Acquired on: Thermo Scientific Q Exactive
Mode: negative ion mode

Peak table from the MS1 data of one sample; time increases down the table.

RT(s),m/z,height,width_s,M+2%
914,563.012,3.7e5,8,-
914,82.003,3.1e5,3,-
914,238.994,2.8e5,7,-
914,833.484,1.9e5,3,-
914,813.015,1.9e5,2,-
914,701.022,1.8e5,4,-
914,97.026,1.7e5,3,-
914,617.498,8.1e4,3,-
915,914.984,3.7e5,5,-
915,669.477,3.1e5,3,-
915,347.019,2.9e5,11,-
915,635.991,2.8e5,5,-
915,404.003,1.5e5,4,-
915,554.990,8.0e4,3,-
915,554.005,7.5e4,8,-
915,927.968,7.3e4,6,-
915,553.987,3.9e5,6,-
915,874.484,2.9e5,4,-
915,967.967,1.8e5,3,-
915,511.025,1.8e5,6,-
915,845.966,1.6e5,6,-
915,836.976,1.3e5,3,-
915,388.275,1.3e5,5,-
915,425.004,1.3e5,5,-
915,676.993,6.6e4,6,-
915,545.014,6.6e4,4,-
916,149.055,1.9e5,11,-
916,621.998,1.9e5,4,-
916,576.972,1.6e5,6,-
916,258.047,7.4e4,17,-
916,966.959,5.9e4,3,-
916,534.493,2.5e5,3,-
916,885.964,2.4e5,5,-
916,822.981,2.1e5,6,-
916,803.960,2.1e5,7,-
916,140.798,1.8e5,4,-
916,672.969,1.6e5,4,-
916,375.178,1.5e5,10,-
916,463.012,1.5e5,7,-
916,141.235,1.4e5,3,-
916,546.474,1.4e5,5,-
916,463.969,1.2e5,6,-
916,203.032,1.1e5,7,-
916,140.973,9.8e4,3,-
916,340.989,5.8e4,9,-
916,938.946,5.3e4,3,-
917,586.973,4.6e5,4,-
917,512.986,3.2e5,4,-
917,442.992,1.9e5,4,-
917,360.989,1.6e5,4,-
917,669.979,1.3e5,4,-
917,262.877,1.3e5,3,-
917,180.931,1.2e5,14,-
917,142.966,1.0e5,7,-
917,374.014,1.0e5,2,-
917,504.970,1.8e5,5,-
917,587.474,1.5e5,3,-
917,802.952,1.3e5,5,-
917,639.955,1.3e5,4,-
917,141.195,1.2e5,6,-
917,186.038,1.2e5,6,-
917,754.973,1.1e5,5,-
917,104.035,1.1e5,5,-
917,140.838,8.9e4,6,-
918,390.000,4.8e5,8,-
918,598.954,3.4e5,6,-
918,545.971,3.1e5,6,-
918,201.020,2.3e5,6,-
918,740.977,2.2e5,7,-
918,472.003,2.1e5,5,-
918,265.074,1.7e5,5,-
918,181.087,1.7e5,11,-
918,141.123,1.5e5,16,-
918,606.969,1.5e5,3,-
918,688.972,1.3e5,4,-
918,263.148,1.2e5,7,-
918,729.974,1.1e5,3,-
918,884.954,1.0e5,7,-
918,198.975,9.6e4,7,-
918,141.045,9.0e4,7,-
918,524.995,8.4e4,5,-
918,457.181,8.4e4,3,-
919,140.992,3.7e5,5,-
919,658.975,3.7e5,8,-
919,225.994,3.5e5,7,-
919,197.048,2.8e5,7,-
919,307.997,2.8e5,10,-
919,265.016,2.0e5,4,-
919,267.090,1.7e5,4,-
919,118.051,1.6e5,18,-
919,141.048,1.4e5,2,-
919,278.986,1.4e5,3,-
919,140.981,1.3e5,4,-
919,146.024,1.2e5,9,-
919,720.950,1.1e5,6,-
919,638.946,1.0e5,6,-
919,494.969,9.6e4,7,-
919,524.967,9.3e4,3,-
919,369.980,9.1e4,3,-
919,141.090,7.0e4,5,-
919,89.024,3.2e5,15,-
919,116.934,3.0e5,6,-
919,141.042,2.9e5,3,-
919,247.984,2.1e5,12,-
919,99.037,1.3e5,9,-
919,215.015,1.2e5,3,-
919,283.028,1.2e5,42,-
919,92.034,1.1e5,3,-
919,101.006,9.9e4,5,-
919,141.053,8.2e4,6,-
919,117.001,6.3e4,5,-
920,120.016,4.7e5,6,-
920,180.037,3.7e5,6,-
920,137.027,1.6e5,6,-
920,185.076,1.4e5,6,-
920,156.998,1.3e5,7,-
920,352.212,1.2e5,6,-
920,140.798,7.6e4,3,-
920,365.031,6.6e4,13,-
920,329.987,2.8e5,11,-
920,227.005,1.0e5,6,-
920,93.046,5.9e4,13,-
920,245.997,4.9e4,5,-
920,142.032,4.8e4,2,-
921,166.983,3.3e5,6,-
921,434.948,2.1e5,13,-
921,381.009,2.1e5,15,-
921,343.001,1.3e5,10,-
921,106.041,1.2e5,11,-
921,158.989,1.1e5,42,-
921,123.048,9.2e4,3,-
921,590.967,8.5e4,9,-
921,426.960,6.8e4,6,-
921,248.985,6.7e4,6,-
921,196.994,4.5e5,6,-
921,73.029,3.9e5,16,-
921,116.928,3.4e5,6,-
921,516.951,1.9e5,11,-
921,235.181,1.0e5,7,-
921,98.975,8.0e4,9,-
921,331.000,7.4e4,3,-
921,105.955,7.0e4,13,-
921,556.943,5.5e4,6,-
921,196.073,5.5e4,7,-
921,412.966,5.1e4,4,-
921,347.990,5.0e4,2,-
921,121.021,4.9e4,5,-
921,786.920,4.9e4,2,-
922,147.946,3.7e5,46,-
922,99.038,9.3e4,13,-
922,74.023,6.7e4,5,-
922,173.957,5.2e4,4,-
922,622.915,4.6e4,5,-
922,400.070,4.6e4,3,-
923,260.998,2.1e5,27,-
923,224.015,8.2e4,7,-
923,451.983,6.9e4,6,-
923,137.036,6.1e4,5,-
923,392.938,5.1e4,4,-
923,257.015,4.3e4,5,-
923,100.010,1.8e5,25,-
923,232.979,1.1e5,11,-
923,262.955,6.8e4,11,-
923,344.958,6.3e4,10,-
924,224.165,4.3e5,9,-
924,352.945,2.0e5,16,-
924,242.994,1.5e5,5,-
924,103.956,1.2e5,9,-
924,283.264,8.4e4,49,-
924,355.977,8.1e4,2,-
924,101.010,5.6e4,18,-
924,169.087,5.0e4,5,-
924,299.006,2.8e5,42,-
924,258.986,2.0e5,18,-
924,141.000,1.5e5,4,-
924,278.000,1.4e5,5,-
924,313.930,1.2e5,3,-
924,181.087,9.9e4,4,-
924,244.993,7.1e4,6,-
924,162.939,5.8e4,3,-
924,72.009,5.3e4,2,-
924,174.954,5.0e4,9,-
924,263.149,5.0e4,5,-
924,704.918,4.5e4,6,-
924,212.090,4.5e4,3,-
924,248.071,4.4e4,6,-
925,154.947,3.0e5,10,-
925,235.953,2.1e5,8,-
925,104.035,1.4e5,10,-
925,227.086,1.2e5,87,-
925,141.195,8.2e4,5,-
925,293.999,7.9e4,8,-
925,147.962,6.5e4,7,-
925,140.009,6.2e4,3,-
925,157.994,6.1e4,34,-
925,352.006,5.9e4,7,-
925,149.944,1.7e5,41,-
925,239.039,1.1e5,7,-
925,130.060,6.4e4,11,-
925,232.924,4.9e4,9,-
926,101.981,3.0e5,9,-
926,135.971,9.7e4,8,-
926,82.003,5.5e4,6,-
926,114.897,4.3e4,10,-
927,98.975,1.2e5,10,-
927,148.970,1.1e5,7,-
927,126.859,6.8e4,11,-
927,219.175,4.6e4,8,-
927,270.942,1.8e5,46,-
927,132.923,7.8e4,14,-
927,155.946,4.4e4,4,-
928,99.926,1.6e5,3,-
928,162.960,1.2e5,41,-
928,159.939,1.1e5,5,-
928,160.935,1.0e5,6,-
928,171.957,8.3e4,54,-
928,195.905,7.9e4,5,-
928,129.092,7.5e4,46,-
928,148.906,6.0e4,13,-
928,304.855,5.5e4,4,-
928,136.052,4.5e4,6,-
929,89.024,3.5e5,2,-
929,117.928,2.9e5,9,-
929,96.976,1.5e5,62,-
929,98.974,9.5e4,6,-
929,118.927,7.5e4,11,-
929,338.998,6.7e4,3,-
929,202.026,6.6e4,3,-
929,313.171,6.5e4,12,-
929,173.957,4.3e4,7,-
929,222.915,1.4e5,5,-
929,141.966,1.1e5,5,-
929,115.920,9.1e4,10,-
929,188.939,7.5e4,38,-
929,198.965,4.9e4,4,-
929,143.071,4.5e4,11,-
930,85.999,1.9e5,9,-
930,255.233,1.7e5,63,-
930,203.869,7.2e4,12,-
931,141.040,8.9e4,3,-
931,115.939,7.3e4,92,-
931,126.950,6.6e4,13,-
931,140.989,5.7e4,5,-
931,144.045,4.7e4,4,-
931,122.024,4.4e4,10,-
931,140.999,1.3e5,3,-
931,130.060,5.4e4,5,-
931,180.932,5.1e4,4,-
931,183.069,4.8e4,72,-
932,134.973,6.2e4,32,-
932,176.044,5.7e4,31,-
932,115.040,2.6e5,21,-
932,100.985,1.6e5,14,-
932,140.965,8.8e4,5,-
932,254.961,4.9e4,30,-
933,141.029,2.8e5,6,-
933,104.035,1.1e5,23,-
933,135.045,1.1e5,20,-
933,186.103,1.1e5,54,-
933,114.975,4.5e4,8,-
933,145.050,4.3e4,6,-
935,256.995,9.7e4,76,-
935,222.914,9.2e4,4,-
935,98.975,7.1e4,5,-
935,126.859,4.8e4,5,-
935,103.022,4.3e4,44,-
936,127.897,3.1e5,69,-
936,85.999,1.9e5,6,-
936,142.074,8.5e4,10,-
936,144.975,8.3e4,34,-
937,141.036,9.9e4,13,-
937,222.912,6.4e4,5,-
939,141.041,6.9e4,6,-
939,99.038,5.4e4,4,-
939,76.970,1.6e5,22,-
939,98.975,5.2e4,8,-
940,141.000,6.3e4,4,-
940,141.966,6.0e4,6,-
941,85.999,1.9e5,7,-
941,205.867,6.1e4,57,-
941,367.046,5.3e4,49,-
942,126.859,4.4e4,11,-
942,141.004,1.4e5,5,-
942,188.905,6.5e4,48,-
943,156.998,1.1e5,71,-
945,101.981,1.2e5,42,-
945,105.955,4.6e4,11,-
947,76.970,1.8e5,10,-
947,140.999,5.6e4,5,-
947,142.073,4.5e4,5,-
948,211.882,5.8e4,41,-
948,141.036,8.0e4,3,-
949,365.051,1.3e5,60,-
949,155.065,7.2e4,11,-
949,140.997,6.2e4,5,-
951,143.991,2.8e5,59,-
951,310.935,8.3e4,50,-
951,334.896,4.3e4,30,-
952,141.029,7.2e4,7,-
953,271.998,1.2e5,89,-
953,376.906,5.2e4,33,-
954,145.970,6.9e4,57,-
954,294.903,5.3e4,38,-
954,77.015,4.5e4,3,-
955,228.931,7.2e4,51,-
957,147.022,6.4e4,6,-
958,104.035,8.0e4,9,-
960,105.955,4.4e4,11,-
960,147.023,5.9e4,9,-
960,146.909,5.0e4,19,-
963,155.065,7.0e4,3,-
963,281.107,4.8e4,13,-
968,116.972,4.6e4,12,-
968,162.893,4.3e4,31,-
969,270.003,3.0e5,98,-
969,217.836,1.8e5,59,-
969,96.960,8.5e4,101,-
969,147.022,6.1e4,5,-
970,141.070,4.5e5,2,-
971,141.071,3.6e5,4,-
972,215.837,3.9e5,60,-
972,272.883,9.9e4,17,-
972,212.834,4.7e4,47,-
973,134.894,4.2e5,42,-
973,135.895,4.8e4,43,-
973,195.906,1.2e5,19,-
973,147.022,4.4e4,2,-
974,98.972,1.4e5,24,-
974,136.892,1.3e5,39,-
974,237.953,4.6e4,12,-
975,192.911,4.8e4,18,-
975,141.070,3.9e5,6,-
975,313.931,7.9e4,24,-
978,241.012,4.3e4,70,-
978,141.070,3.2e5,10,-
980,140.963,3.2e5,9,-
981,239.040,1.6e5,22,-
982,77.015,4.8e4,28,-
983,104.035,8.1e4,6,-
984,155.065,7.8e4,31,-
987,140.964,2.4e5,2,-
988,125.900,3.9e5,3,-
990,140.964,1.9e5,4,-
992,141.070,2.1e5,6,-
994,104.035,5.8e4,8,-
996,125.900,3.4e5,115,-
997,146.908,6.0e4,12,-
999,147.022,4.6e4,13,-
999,140.963,2.0e5,6,-
1001,272.883,7.9e4,48,-
1002,141.070,1.7e5,8,-
1002,147.023,4.7e4,6,-
1003,148.970,4.5e4,80,-
1004,140.963,1.8e5,10,-
1004,154.940,5.0e4,15,-
1006,104.035,5.9e4,7,-
1007,141.070,1.8e5,10,-
1007,146.908,6.9e4,15,-
1007,147.022,5.4e4,14,-
1007,155.065,6.3e4,8,-
1010,140.964,1.7e5,7,-
1010,155.063,5.1e4,17,-
1010,104.035,5.0e4,5,-
1012,282.957,4.7e4,43,-
1012,141.070,1.6e5,4,-
1013,76.970,1.8e5,68,-
1014,154.940,5.3e4,3,-
1014,104.035,5.2e4,6,-
1016,77.015,4.5e4,36,-
1016,147.023,4.8e4,6,-
1018,140.963,1.5e5,9,-
1018,154.940,5.4e4,9,-
1019,211.882,4.7e4,35,-
1019,104.035,4.3e4,3,-
1023,76.970,2.0e5,10,-
1023,141.070,1.4e5,19,-
1023,140.964,8.9e4,7,-
1023,147.022,4.8e4,10,-
1027,260.975,4.4e4,43,-
1027,313.931,3.6e5,32,-
1035,173.031,1.2e5,9,-
1036,77.015,4.4e4,15,-
1036,173.957,8.7e4,40,-
1036,131.035,6.8e4,4,-
1036,154.940,6.0e4,15,-
1036,232.924,5.8e4,92,-
1036,94.951,4.8e4,15,-
1037,145.042,7.3e4,4,-
1038,141.070,1.2e5,9,-
1039,369.198,6.9e4,25,-
1040,255.107,3.3e5,30,-
1040,347.216,7.3e4,23,-
1040,145.154,2.0e5,4,-
1040,173.176,1.4e5,5,-
1040,195.086,8.6e4,33,-
1040,155.065,8.5e4,16,-
1040,155.063,5.8e4,11,-
1040,95.010,4.6e4,36,-
1041,196.994,2.9e5,76,-
1041,258.082,8.4e4,32,-
